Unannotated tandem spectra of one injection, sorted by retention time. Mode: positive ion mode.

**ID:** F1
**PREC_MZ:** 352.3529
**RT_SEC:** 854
[107.9634, 9]
[140.1031, 9]
[164.1294, 8]
[185.1178, 7]
[195.1402, 7]
[211.1556, 8]
[254.1440, 9]
[271.0593, 8]
[284.2836, 8]
[284.3033, 22]
[295.1477, 8]
[309.1017, 7]
[310.3121, 8]
[310.3681, 8]
[321.1550, 7]
[330.8594, 9]
[343.8193, 9]
[352.3523, 100]

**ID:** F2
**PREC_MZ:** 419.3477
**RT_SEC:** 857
[125.0550, 5]
[141.0502, 9]
[153.0524, 100]
[154.0563, 15]
[166.0886, 5]
[203.0493, 8]
[221.0504, 5]
[321.1352, 10]
[365.2411, 4]
[367.3177, 4]
[419.3516, 11]

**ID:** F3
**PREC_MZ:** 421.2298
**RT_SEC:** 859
[118.9793, 12]
[130.9935, 11]
[146.9822, 30]
[151.0742, 12]
[153.0519, 100]
[154.0513, 36]
[169.0970, 12]
[170.9890, 13]
[203.0383, 11]
[219.9722, 12]
[221.0512, 11]
[237.1647, 12]
[251.2408, 12]
[321.1426, 38]
[328.0424, 11]
[358.9999, 12]
[365.1234, 11]
[421.2335, 30]

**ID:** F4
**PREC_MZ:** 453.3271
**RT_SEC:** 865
[90.0131, 6]
[181.1233, 6]
[187.0328, 100]
[188.0357, 11]
[190.0040, 7]
[204.0472, 5]
[205.0493, 9]
[206.0437, 5]
[207.0423, 5]
[209.1413, 7]
[283.0521, 6]
[286.0363, 5]
[367.1571, 9]
[397.2051, 5]
[405.1918, 5]
[408.1099, 6]
[428.1099, 6]
[453.3211, 16]

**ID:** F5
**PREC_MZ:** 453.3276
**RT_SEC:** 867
[91.0474, 5]
[121.1436, 6]
[155.1835, 4]
[165.9292, 5]
[187.0335, 100]
[187.0859, 5]
[188.0391, 29]
[202.2365, 4]
[241.1155, 4]
[258.3146, 5]
[409.3307, 4]
[413.2611, 4]
[453.3272, 16]

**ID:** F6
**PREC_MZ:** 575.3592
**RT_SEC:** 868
[163.1170, 18]
[167.0166, 18]
[182.8901, 17]
[209.0473, 34]
[209.0948, 15]
[236.0017, 16]
[291.2396, 19]
[297.0761, 15]
[306.2454, 16]
[401.2553, 18]
[444.4709, 15]
[475.3456, 100]
[476.3487, 29]
[477.3452, 24]
[491.9793, 15]
[539.3067, 16]
[560.5098, 16]
[573.5119, 33]

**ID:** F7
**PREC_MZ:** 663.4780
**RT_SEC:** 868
[265.0851, 12]
[272.1131, 12]
[283.9482, 12]
[385.0843, 12]
[421.2608, 26]
[429.3291, 27]
[495.2936, 12]
[496.3091, 13]
[558.4587, 12]
[576.4443, 18]
[577.4587, 25]
[578.4631, 12]
[583.4794, 12]
[601.5750, 13]
[626.7159, 12]
[661.2405, 12]
[661.4852, 14]
[663.4803, 100]

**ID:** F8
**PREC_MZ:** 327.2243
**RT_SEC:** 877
[114.9693, 10]
[184.8900, 10]
[186.2135, 13]
[218.8843, 10]
[229.1176, 11]
[232.1544, 14]
[243.8784, 11]
[256.2865, 11]
[261.8917, 11]
[263.8909, 13]
[265.7664, 10]
[279.1520, 13]
[282.2992, 12]
[283.3322, 12]
[284.2832, 10]
[325.1490, 10]
[325.2084, 15]
[327.2252, 100]

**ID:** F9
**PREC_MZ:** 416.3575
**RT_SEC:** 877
[121.0909, 4]
[123.0774, 6]
[135.0768, 5]
[137.0578, 5]
[138.0638, 6]
[150.0665, 29]
[151.0722, 100]
[152.0752, 20]
[163.0760, 6]
[164.0783, 6]
[173.0877, 6]
[177.0839, 7]
[191.1032, 12]
[192.1076, 10]
[416.3589, 33]

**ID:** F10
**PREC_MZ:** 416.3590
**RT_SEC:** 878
[119.0847, 4]
[138.0625, 6]
[150.0638, 23]
[151.0726, 100]
[152.0764, 18]
[153.0781, 5]
[162.0573, 4]
[164.0767, 4]
[177.0887, 10]
[191.1040, 29]
[192.1101, 7]
[416.3602, 22]

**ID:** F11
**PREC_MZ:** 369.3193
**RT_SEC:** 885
[155.0307, 10]
[158.0238, 12]
[170.9748, 14]
[171.0268, 13]
[174.9903, 10]
[183.1867, 13]
[187.1196, 71]
[188.1188, 25]
[199.1129, 18]
[200.1269, 19]
[201.0138, 10]
[256.2798, 11]
[273.0906, 10]
[327.2227, 18]
[328.2559, 10]
[350.1750, 11]
[355.3007, 23]
[369.3195, 100]

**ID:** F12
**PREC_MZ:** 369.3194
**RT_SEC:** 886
[100.9710, 15]
[111.1124, 11]
[118.9697, 12]
[155.0668, 11]
[181.0520, 10]
[186.1051, 11]
[187.1186, 100]
[188.1241, 24]
[198.9366, 10]
[200.1294, 21]
[213.0449, 11]
[260.1415, 11]
[271.0972, 11]
[300.0429, 11]
[327.2221, 13]
[329.2147, 10]
[354.2976, 11]
[355.3126, 13]

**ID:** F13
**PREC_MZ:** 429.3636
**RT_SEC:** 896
[137.0929, 7]
[149.0926, 10]
[159.1115, 5]
[163.1081, 9]
[164.0789, 10]
[165.0875, 100]
[166.0901, 14]
[175.1071, 6]
[177.0863, 22]
[179.0976, 4]
[191.1026, 17]
[205.1180, 19]
[219.1321, 5]
[233.1455, 5]
[429.3646, 9]

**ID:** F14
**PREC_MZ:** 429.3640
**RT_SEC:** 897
[121.0618, 7]
[137.0924, 9]
[139.0721, 7]
[149.0926, 14]
[163.1064, 14]
[164.0793, 10]
[165.0869, 100]
[166.0895, 13]
[175.1075, 8]
[177.0893, 12]
[178.0893, 6]
[191.1030, 15]
[201.1187, 9]
[205.1159, 26]
[206.1236, 10]
[219.1314, 16]
[289.2101, 6]
[429.3627, 16]

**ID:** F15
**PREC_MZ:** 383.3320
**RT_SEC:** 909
[81.9543, 3]
[135.0919, 5]
[172.0919, 4]
[186.1100, 8]
[187.1189, 64]
[188.1214, 12]
[199.1172, 7]
[200.1218, 6]
[201.1274, 3]
[213.1330, 5]
[353.0691, 3]
[355.3067, 3]
[368.3082, 6]
[383.3353, 100]

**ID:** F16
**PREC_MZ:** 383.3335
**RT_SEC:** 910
[172.0928, 3]
[174.1123, 3]
[186.1096, 4]
[187.1180, 67]
[188.1207, 11]
[199.1204, 6]
[200.1255, 4]
[213.1350, 5]
[368.3106, 9]
[369.3109, 4]
[383.3346, 100]

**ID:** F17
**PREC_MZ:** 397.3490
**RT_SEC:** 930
[131.0008, 10]
[149.0582, 11]
[156.9799, 9]
[158.9711, 9]
[171.0260, 13]
[172.0930, 10]
[173.0147, 11]
[178.9741, 10]
[187.1173, 54]
[199.1119, 12]
[213.0258, 9]
[215.0761, 10]
[352.1989, 10]
[366.3838, 9]
[371.9406, 9]
[379.3047, 9]
[382.3226, 14]
[397.3471, 100]

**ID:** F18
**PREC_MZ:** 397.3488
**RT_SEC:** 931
[65.9431, 13]
[98.9749, 14]
[140.9843, 14]
[160.9874, 16]
[174.1109, 15]
[186.1022, 20]
[187.1184, 66]
[198.9827, 14]
[200.1284, 14]
[203.0720, 16]
[230.9908, 15]
[277.1108, 15]
[323.2596, 14]
[349.1846, 15]
[359.1037, 14]
[379.3096, 26]
[395.4038, 21]
[397.3489, 100]

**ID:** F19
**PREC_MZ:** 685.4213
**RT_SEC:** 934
[194.1393, 8]
[326.0136, 7]
[347.7440, 9]
[385.1978, 11]
[389.3246, 7]
[421.2312, 7]
[429.7554, 8]
[451.2684, 10]
[476.0655, 7]
[491.3000, 8]
[515.8175, 8]
[524.0802, 9]
[553.3134, 7]
[611.4429, 7]
[632.4157, 7]
[667.5079, 9]
[674.8333, 8]
[685.4202, 100]

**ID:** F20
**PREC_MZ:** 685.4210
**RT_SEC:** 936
[101.0621, 4]
[195.1321, 3]
[318.1159, 4]
[348.6638, 4]
[384.1373, 3]
[386.2596, 4]
[440.2038, 3]
[533.2940, 4]
[553.3365, 4]
[610.6174, 4]
[624.0457, 4]
[639.4985, 3]
[653.5793, 4]
[663.0859, 4]
[676.3005, 3]
[683.2969, 5]
[683.4651, 3]
[685.4206, 100]

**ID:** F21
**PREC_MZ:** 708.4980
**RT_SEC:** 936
[318.3358, 12]
[383.1237, 12]
[383.1541, 12]
[439.2002, 29]
[495.2536, 87]
[496.2624, 38]
[496.3133, 19]
[497.2688, 12]
[551.3192, 95]
[551.9346, 13]
[552.3198, 51]
[607.3764, 100]
[608.3817, 56]
[609.3865, 27]
[663.4484, 55]
[664.4304, 33]
[665.4350, 15]
[706.7993, 14]

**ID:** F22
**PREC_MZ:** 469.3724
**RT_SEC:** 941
[145.9944, 14]
[167.9847, 14]
[177.0089, 12]
[182.1014, 11]
[201.0939, 15]
[231.0662, 16]
[265.0029, 12]
[277.0444, 13]
[299.1458, 14]
[320.9726, 14]
[371.9748, 14]
[395.2139, 12]
[399.0443, 12]
[421.2718, 18]
[466.2239, 13]
[467.4162, 12]
[467.5233, 13]
[469.3734, 100]

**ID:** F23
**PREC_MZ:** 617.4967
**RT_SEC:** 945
[141.0887, 7]
[142.9292, 8]
[177.1067, 7]
[178.9606, 9]
[195.8406, 7]
[290.2400, 8]
[290.8126, 8]
[295.0959, 9]
[321.2301, 61]
[322.2328, 25]
[323.2403, 7]
[380.6931, 9]
[434.2914, 9]
[493.3858, 8]
[615.0900, 7]
[615.3743, 7]
[615.5541, 9]
[617.5015, 100]

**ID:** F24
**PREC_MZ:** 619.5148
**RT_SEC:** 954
[142.9315, 12]
[164.9171, 10]
[202.0871, 12]
[224.0616, 10]
[235.0899, 11]
[278.9366, 11]
[295.1640, 11]
[319.2447, 11]
[322.2413, 10]
[323.2389, 62]
[325.2025, 12]
[329.2585, 10]
[438.2312, 11]
[443.2722, 10]
[535.1402, 13]
[546.3630, 11]
[617.3925, 13]
[619.5125, 100]

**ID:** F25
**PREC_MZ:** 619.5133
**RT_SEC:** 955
[137.0569, 6]
[164.9142, 9]
[224.8716, 7]
[247.2012, 6]
[291.2328, 6]
[321.2144, 6]
[322.2413, 7]
[323.2418, 30]
[324.2424, 11]
[345.1757, 6]
[450.2296, 8]
[463.5620, 5]
[528.4432, 6]
[544.3019, 7]
[576.2502, 6]
[617.3866, 6]
[617.4397, 12]
[619.5131, 100]

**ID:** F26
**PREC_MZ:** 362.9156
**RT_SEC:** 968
[90.9738, 17]
[131.9596, 11]
[144.9796, 10]
[158.9598, 100]
[167.9848, 17]
[168.9824, 11]
[200.0627, 9]
[221.0008, 11]
[226.9443, 23]
[227.0206, 10]
[227.9485, 12]
[303.1735, 15]
[306.0738, 11]
[319.1795, 10]
[323.1972, 9]
[344.1487, 10]
[361.2043, 13]
[361.3012, 10]

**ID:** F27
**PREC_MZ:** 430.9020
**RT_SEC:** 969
[65.9412, 6]
[79.1018, 8]
[90.9748, 8]
[125.0450, 6]
[137.1309, 6]
[158.9001, 6]
[158.9251, 8]
[158.9598, 100]
[170.9597, 6]
[182.8847, 6]
[184.8847, 11]
[201.0000, 7]
[226.9436, 49]
[247.9729, 6]
[294.9206, 7]
[327.2083, 9]
[346.1354, 6]
[388.2213, 6]

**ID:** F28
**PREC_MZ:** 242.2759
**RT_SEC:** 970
[100.1097, 16]
[110.0699, 6]
[111.0711, 6]
[115.1253, 6]
[142.1532, 53]
[143.0758, 7]
[143.1583, 15]
[162.9849, 16]
[172.9811, 10]
[177.0026, 9]
[183.1131, 6]
[184.0665, 6]
[184.1991, 20]
[186.2172, 17]
[186.9960, 8]
[187.2230, 10]
[199.1245, 6]
[242.2771, 100]

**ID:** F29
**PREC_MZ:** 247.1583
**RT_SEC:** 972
[107.0572, 7]
[124.0826, 100]
[125.0853, 10]
[148.0822, 42]
[165.1073, 18]
[189.1080, 4]

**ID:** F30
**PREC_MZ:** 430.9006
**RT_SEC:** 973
[90.9719, 7]
[90.9907, 6]
[131.9523, 6]
[158.8670, 6]
[158.9579, 100]
[159.9582, 14]
[175.0507, 5]
[176.9784, 6]
[184.8798, 7]
[226.9432, 47]
[226.9955, 7]
[228.9989, 12]
[262.1610, 5]
[268.0630, 5]
[291.1020, 6]
[294.9251, 7]
[334.1035, 7]
[429.2979, 6]

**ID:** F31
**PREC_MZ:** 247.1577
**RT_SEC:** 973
[107.0558, 9]
[124.0832, 100]
[125.0871, 8]
[148.0815, 33]
[165.1084, 15]

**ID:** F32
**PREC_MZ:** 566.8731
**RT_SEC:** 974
[80.0787, 6]
[90.9747, 10]
[113.0573, 5]
[122.0599, 5]
[142.9284, 5]
[158.9577, 51]
[216.9209, 8]
[224.9391, 5]
[226.9436, 100]
[229.0900, 6]
[306.8841, 5]
[325.9612, 5]
[331.1314, 6]
[343.2379, 5]
[347.1637, 5]
[461.2173, 5]
[538.1812, 5]
[564.5974, 5]

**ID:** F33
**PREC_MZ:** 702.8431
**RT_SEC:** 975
[128.9490, 6]
[157.0984, 5]
[158.9586, 26]
[164.0117, 5]
[184.0667, 19]
[213.1230, 6]
[216.9092, 5]
[225.7955, 5]
[226.9431, 100]
[291.8901, 5]
[295.0091, 5]
[296.8554, 8]
[298.8600, 6]
[305.1664, 5]
[362.9131, 23]
[486.9446, 5]
[503.0237, 5]
[544.7444, 5]

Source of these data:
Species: Homo sapiens
Acquired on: maXis
Study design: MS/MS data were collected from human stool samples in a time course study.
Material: stool
Method: maXis instrument, MS/MS
Study: Human Stool Study from Human Stool
MassIVE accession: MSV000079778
